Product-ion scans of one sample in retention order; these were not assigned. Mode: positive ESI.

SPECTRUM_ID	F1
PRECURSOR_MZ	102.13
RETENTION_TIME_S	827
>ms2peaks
58.0651   84 / 59.0605   281 / 60.0444   27 / 74.0964   87 / 102.1275   1000

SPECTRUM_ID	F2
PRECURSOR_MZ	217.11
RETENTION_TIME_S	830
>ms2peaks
80.0423   124 / 88.0427   138 / 111.0436   182 / 155.0702   1000 / 163.8192   142 / 173.0810   594
185.0094   132 / 213.1241   125

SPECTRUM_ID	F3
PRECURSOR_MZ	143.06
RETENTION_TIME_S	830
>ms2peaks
69.0446   557 / 75.0260   225 / 77.9394   125 / 143.0635   1000

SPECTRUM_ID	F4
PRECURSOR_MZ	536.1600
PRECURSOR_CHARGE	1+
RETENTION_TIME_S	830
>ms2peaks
70.9094   45 / 73.0466   82 / 149.0446   603 / 167.0547   44 / 217.2136   42 / 221.0839   146
223.0629   56 / 281.0507   1000 / 299.0611   357 / 326.9655   48 / 344.9740   92

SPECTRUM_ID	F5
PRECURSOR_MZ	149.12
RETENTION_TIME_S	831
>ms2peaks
59.0492   592 / 73.0647   1000 / 121.0286   100 / 138.8168   68

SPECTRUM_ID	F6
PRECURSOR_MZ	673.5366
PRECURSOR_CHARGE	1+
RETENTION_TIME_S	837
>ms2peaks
75.0260   1000 / 93.0364   58 / 117.0727   330 / 286.2190   238 / 304.2299   102 / 328.2655   91

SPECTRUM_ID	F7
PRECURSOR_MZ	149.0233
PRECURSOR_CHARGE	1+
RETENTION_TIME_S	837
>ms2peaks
59.0493   465 / 73.0647   738 / 112.0865   34 / 121.0286   159 / 149.0233   1000

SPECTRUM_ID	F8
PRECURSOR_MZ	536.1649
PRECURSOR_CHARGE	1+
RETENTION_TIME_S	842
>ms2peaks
73.0468   152 / 87.8826   72 / 121.9232   63 / 149.0449   554 / 221.0840   113 / 249.1046   82
281.0505   1000 / 282.0500   85 / 299.0611   519 / 344.9760   113 / 351.8019   75

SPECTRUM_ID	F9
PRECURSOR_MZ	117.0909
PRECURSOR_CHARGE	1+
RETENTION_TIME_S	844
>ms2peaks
59.0493   231 / 72.0807   229 / 75.0261   1000 / 89.0599   251

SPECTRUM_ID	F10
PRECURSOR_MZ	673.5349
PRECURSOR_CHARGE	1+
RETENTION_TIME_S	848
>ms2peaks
75.0261   1000 / 93.0366   62 / 117.0729   314 / 286.2189   217 / 304.2281   101 / 328.2670   94

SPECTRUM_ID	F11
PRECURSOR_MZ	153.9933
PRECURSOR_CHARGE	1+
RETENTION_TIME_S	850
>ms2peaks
69.0338   66 / 71.9402   327 / 79.9967   500 / 84.9945   103 / 89.0018   419 / 90.0006   93
92.0057   276 / 100.9411   55 / 100.9566   60 / 101.0109   371 / 112.9664   454 / 113.9637   115
117.9593   1000 / 119.9565   123 / 135.9699   152 / 136.8875   66 / 140.9753   238

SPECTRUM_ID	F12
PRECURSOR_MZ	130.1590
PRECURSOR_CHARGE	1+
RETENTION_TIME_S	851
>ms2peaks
71.9401   99 / 75.0260   96 / 89.0596   65 / 98.0134   54 / 112.9666   1000 / 113.9635   255
115.9639   48 / 126.9825   72 / 130.1588   177

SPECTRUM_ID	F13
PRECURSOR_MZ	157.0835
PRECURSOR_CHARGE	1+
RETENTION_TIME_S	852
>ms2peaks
74.9375   214 / 115.9639   1000 / 157.0835   802

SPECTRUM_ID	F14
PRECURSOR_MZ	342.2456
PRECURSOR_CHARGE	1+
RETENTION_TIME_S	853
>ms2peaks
53.9472   73 / 75.0260   1000 / 117.0730   102 / 117.0974   68 / 186.9306   68 / 245.0780   87
301.1406   595

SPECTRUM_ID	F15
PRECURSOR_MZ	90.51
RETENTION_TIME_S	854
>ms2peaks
56.9648   1000 / 58.0512   121 / 72.0804   370

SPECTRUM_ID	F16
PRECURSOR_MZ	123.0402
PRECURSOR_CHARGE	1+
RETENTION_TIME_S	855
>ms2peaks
56.9650   451 / 61.0074   853 / 70.0125   1000 / 77.0202   70 / 79.0177   376 / 86.0255   68

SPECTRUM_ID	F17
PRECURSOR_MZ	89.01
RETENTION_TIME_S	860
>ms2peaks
70.0649   576 / 72.0443   1000 / 72.0807   699 / 79.0673   392

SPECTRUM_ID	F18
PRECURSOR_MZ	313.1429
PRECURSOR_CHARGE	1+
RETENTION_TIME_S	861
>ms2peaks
84.9596   132 / 91.0540   1000 / 149.0230   482 / 174.8999   336 / 201.8981   77 / 202.8945   367
220.9064   68 / 229.8923   121 / 230.8897   458 / 248.9001   148

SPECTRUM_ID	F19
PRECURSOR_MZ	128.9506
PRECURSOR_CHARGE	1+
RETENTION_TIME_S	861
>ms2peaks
71.9401   80 / 89.0081   44 / 98.0135   44 / 111.9681   186 / 112.9665   1000 / 126.9823   54

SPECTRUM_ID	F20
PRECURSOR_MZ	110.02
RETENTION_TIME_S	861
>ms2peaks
56.9649   109 / 68.9933   237 / 70.0123   108 / 71.9401   284 / 72.9370   1000 / 77.9986   824
78.9988   561 / 82.9963   301 / 83.9967   84 / 85.0064   65 / 87.0039   382 / 88.0041   775
90.9474   115 / 98.9611   290

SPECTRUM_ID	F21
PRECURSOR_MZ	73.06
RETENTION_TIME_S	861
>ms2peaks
72.0805   260 / 73.0282   250 / 73.0646   1000

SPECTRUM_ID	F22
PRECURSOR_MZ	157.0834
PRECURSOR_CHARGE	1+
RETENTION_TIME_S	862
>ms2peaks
56.9651   69 / 74.9375   276 / 97.9532   68 / 115.9639   1000 / 157.0833   285

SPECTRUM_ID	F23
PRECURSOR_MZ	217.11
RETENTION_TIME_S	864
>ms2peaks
69.0697   33 / 83.0489   116 / 84.9594   56 / 101.0593   57 / 111.0440   370 / 135.9259   99
155.0701   781 / 173.0807   726 / 177.0063   61 / 199.0960   97 / 217.1060   1000

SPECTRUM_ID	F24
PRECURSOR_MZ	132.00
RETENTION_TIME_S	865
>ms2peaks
78.9988   402 / 79.9965   202 / 83.9966   65 / 88.0041   460 / 89.0018   248 / 95.0119   58
98.9612   86 / 100.9566   48 / 113.9635   151 / 115.9639   1000 / 117.9593   495 / 129.9795   42

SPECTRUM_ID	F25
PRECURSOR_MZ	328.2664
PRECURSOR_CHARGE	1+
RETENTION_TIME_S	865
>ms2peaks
75.0260   1000 / 93.0365   45 / 98.9840   388 / 117.0728   124 / 190.8721   164 / 208.8830   130
218.8671   228 / 236.8777   133 / 245.8642   41 / 246.8624   361 / 264.8734   163 / 286.2206   118

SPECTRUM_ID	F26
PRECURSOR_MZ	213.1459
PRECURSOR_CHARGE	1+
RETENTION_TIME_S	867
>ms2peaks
84.9375   69 / 84.9596   438 / 85.9450   46 / 88.9524   271 / 96.9608   192 / 108.9614   120
113.9405   105 / 113.9635   185 / 125.9639   403 / 125.9861   111 / 126.9717   111 / 128.9507   168
130.9583   128 / 131.9296   1000 / 131.9509   115 / 132.0035   58 / 137.9640   271 / 154.9666   313
171.0988   56 / 172.9776   63 / 178.9910   48 / 194.0034   59 / 213.1457   485

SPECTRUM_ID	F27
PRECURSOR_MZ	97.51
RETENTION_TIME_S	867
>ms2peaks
56.0495   507 / 56.9650   1000 / 72.9369   636

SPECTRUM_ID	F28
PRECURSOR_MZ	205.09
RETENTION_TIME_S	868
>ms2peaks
57.0700   132 / 113.9635   485 / 137.9639   53 / 145.9296   83 / 149.0231   1000 / 150.0265   101
163.9402   40

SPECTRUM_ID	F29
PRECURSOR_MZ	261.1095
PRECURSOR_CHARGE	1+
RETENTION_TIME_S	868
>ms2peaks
75.0259   100 / 84.9594   104 / 129.0224   143 / 131.9888   73 / 137.9642   467 / 141.9449   88
143.9632   67 / 147.0330   153 / 173.0484   1000 / 174.0515   102 / 191.0592   761 / 192.0626   78
219.0535   771 / 261.1102   159

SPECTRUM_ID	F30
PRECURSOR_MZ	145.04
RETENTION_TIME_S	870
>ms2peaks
62.9291   165 / 63.0038   80 / 72.0089   100 / 84.9595   53 / 100.0755   59 / 103.9553   1000
104.0084   249 / 121.9659   342 / 122.0189   217 / 131.9615   67

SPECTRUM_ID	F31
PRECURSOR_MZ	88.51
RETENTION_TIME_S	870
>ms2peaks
56.9649   134 / 61.0285   90 / 70.0651   1000 / 72.0442   489

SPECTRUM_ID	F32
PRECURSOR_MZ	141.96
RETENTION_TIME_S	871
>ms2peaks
56.9650   98 / 61.0074   767 / 70.0125   1000 / 79.0177   392 / 113.9636   45

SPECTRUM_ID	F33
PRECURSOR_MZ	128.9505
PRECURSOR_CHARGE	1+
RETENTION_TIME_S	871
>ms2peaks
69.0698   43 / 70.9417   53 / 77.0009   148 / 83.0852   43 / 85.0065   51 / 86.0062   79
88.0754   42 / 89.0596   90 / 109.9691   64 / 111.9681   1000 / 112.9665   453 / 125.9838   71

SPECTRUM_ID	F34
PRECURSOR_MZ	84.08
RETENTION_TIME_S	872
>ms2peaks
56.0495   421 / 56.9647   143 / 84.0806   1000

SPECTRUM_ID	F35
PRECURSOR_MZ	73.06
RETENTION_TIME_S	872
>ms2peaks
50.2889   878 / 53.8287   903 / 55.0543   1000 / 60.5553   961 / 65.9897   947

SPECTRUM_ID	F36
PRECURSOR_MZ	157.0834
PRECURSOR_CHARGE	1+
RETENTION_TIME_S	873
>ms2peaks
56.9650   299 / 72.9371   127 / 74.9376   237 / 78.9968   165 / 106.9917   168 / 113.9635   226
114.9662   128 / 115.9640   990 / 157.0833   1000

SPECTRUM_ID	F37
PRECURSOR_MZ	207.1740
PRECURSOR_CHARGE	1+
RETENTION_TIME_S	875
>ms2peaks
73.0647   43 / 84.9595   1000 / 107.0853   48 / 125.9860   250

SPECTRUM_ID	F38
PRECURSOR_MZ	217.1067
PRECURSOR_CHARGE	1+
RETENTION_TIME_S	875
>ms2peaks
55.0544   44 / 83.0490   263 / 101.0596   137 / 111.0439   483 / 127.0752   50 / 155.0700   1000
156.0734   70 / 158.9735   58 / 173.0806   876 / 176.9839   55 / 199.0960   68 / 217.1060   762

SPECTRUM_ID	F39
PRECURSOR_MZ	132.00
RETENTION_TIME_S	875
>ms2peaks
72.9370   344 / 73.0647   43 / 75.0260   103 / 77.9986   47 / 78.9988   329 / 79.9965   171
83.9966   77 / 88.0041   488 / 89.0018   237 / 90.9478   40 / 97.0093   40 / 98.9612   85
113.9635   815 / 114.9655   168 / 115.9639   1000 / 117.9593   431 / 127.9789   45

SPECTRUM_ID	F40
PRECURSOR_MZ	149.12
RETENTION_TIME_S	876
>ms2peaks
59.0493   573 / 73.0121   86 / 73.0647   1000 / 82.0174   149 / 87.0278   218 / 91.0225   52
96.0330   479 / 100.9909   42 / 104.0085   112 / 105.0330   51 / 105.0388   249 / 111.9678   44
121.0283   281 / 122.0190   88 / 130.9663   50 / 132.0034   269 / 145.0170   198

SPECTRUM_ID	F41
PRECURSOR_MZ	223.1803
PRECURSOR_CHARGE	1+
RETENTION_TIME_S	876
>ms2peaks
56.9424   44 / 67.0543   46 / 72.9370   85 / 95.0490   80 / 97.9686   463 / 113.9635   872
127.9791   51 / 129.1385   122 / 137.9640   83 / 141.9584   1000 / 149.0231   494 / 159.9690   55

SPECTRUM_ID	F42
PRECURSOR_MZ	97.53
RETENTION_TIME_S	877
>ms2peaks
56.0495   519 / 56.9650   722 / 72.9370   1000 / 77.9986   143 / 87.0037   114 / 89.0085   75
90.9473   319

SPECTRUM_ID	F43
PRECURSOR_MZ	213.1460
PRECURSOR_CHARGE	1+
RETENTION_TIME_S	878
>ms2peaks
84.9595   242 / 88.9524   139 / 90.9031   49 / 96.9609   242 / 108.9613   51 / 113.9403   44
113.9632   193 / 114.9715   56 / 125.9642   138 / 125.9862   92 / 126.9715   132 / 128.9501   208
130.9581   103 / 131.9296   1000 / 131.9506   49 / 132.0036   97 / 137.9642   56 / 149.9407   50
149.9615   44 / 154.9666   241 / 180.0049   110 / 213.1457   371

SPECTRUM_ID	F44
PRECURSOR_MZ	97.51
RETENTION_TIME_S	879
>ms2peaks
56.0496   253 / 56.9649   1000 / 72.9371   814 / 77.9986   286 / 87.0039   382 / 90.9477   261

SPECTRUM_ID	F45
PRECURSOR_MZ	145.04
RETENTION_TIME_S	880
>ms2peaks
62.9292   154 / 63.0039   50 / 72.0089   74 / 84.9596   127 / 100.0755   69 / 103.9554   1000
104.0085   426 / 121.9660   347 / 122.0191   375 / 131.9618   62

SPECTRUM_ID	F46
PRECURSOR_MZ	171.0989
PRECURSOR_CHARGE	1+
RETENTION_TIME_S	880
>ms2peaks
72.9371   296 / 78.9970   69 / 88.9319   68 / 88.9524   123 / 89.9399   230 / 96.9608   152
99.9478   89 / 102.0130   52 / 107.9502   40 / 112.9558   164 / 113.9635   74 / 114.9715   49
128.9506   411 / 129.9594   157 / 130.0078   340 / 130.9663   1000 / 148.9767   87 / 171.0993   222

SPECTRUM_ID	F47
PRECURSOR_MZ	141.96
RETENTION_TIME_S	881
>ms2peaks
56.9424   103 / 56.9650   110 / 61.0074   874 / 70.0125   1000 / 72.9369   65 / 79.0177   411
97.9686   94 / 102.0129   63 / 113.9634   247

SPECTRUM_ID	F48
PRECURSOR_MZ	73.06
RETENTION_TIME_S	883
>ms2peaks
59.7594   1000

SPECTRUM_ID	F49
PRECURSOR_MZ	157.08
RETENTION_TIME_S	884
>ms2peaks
56.9650   296 / 69.0697   36 / 72.9371   175 / 73.9373   30 / 74.9375   152 / 78.9969   153
97.9531   34 / 97.9909   70 / 106.9918   157 / 111.9680   30 / 113.9637   270 / 114.9655   135
115.9639   742 / 116.9627   35 / 157.0834   1000

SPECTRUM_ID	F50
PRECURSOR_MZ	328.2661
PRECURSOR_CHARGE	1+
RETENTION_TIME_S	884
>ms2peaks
75.0260   796 / 93.0367   52 / 98.9840   661 / 117.0729   51 / 172.8615   114 / 190.8721   340
208.8830   353 / 218.8672   540 / 236.8773   379 / 246.8617   1000 / 264.8724   393 / 286.2201   108

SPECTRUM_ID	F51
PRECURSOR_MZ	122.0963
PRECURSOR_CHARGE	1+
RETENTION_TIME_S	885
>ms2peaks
56.9650   442 / 61.0074   1000 / 70.0126   986 / 77.0203   63 / 79.0178   306 / 86.0256   40
122.0963   52

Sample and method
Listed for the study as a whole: Bacteria, Fungi
Instrument: Q Exactive Plus
Method: reverse phase LC-MS/MS, Q Exactive Plus
Material: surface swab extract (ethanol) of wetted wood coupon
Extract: ethanol swab extract
Title: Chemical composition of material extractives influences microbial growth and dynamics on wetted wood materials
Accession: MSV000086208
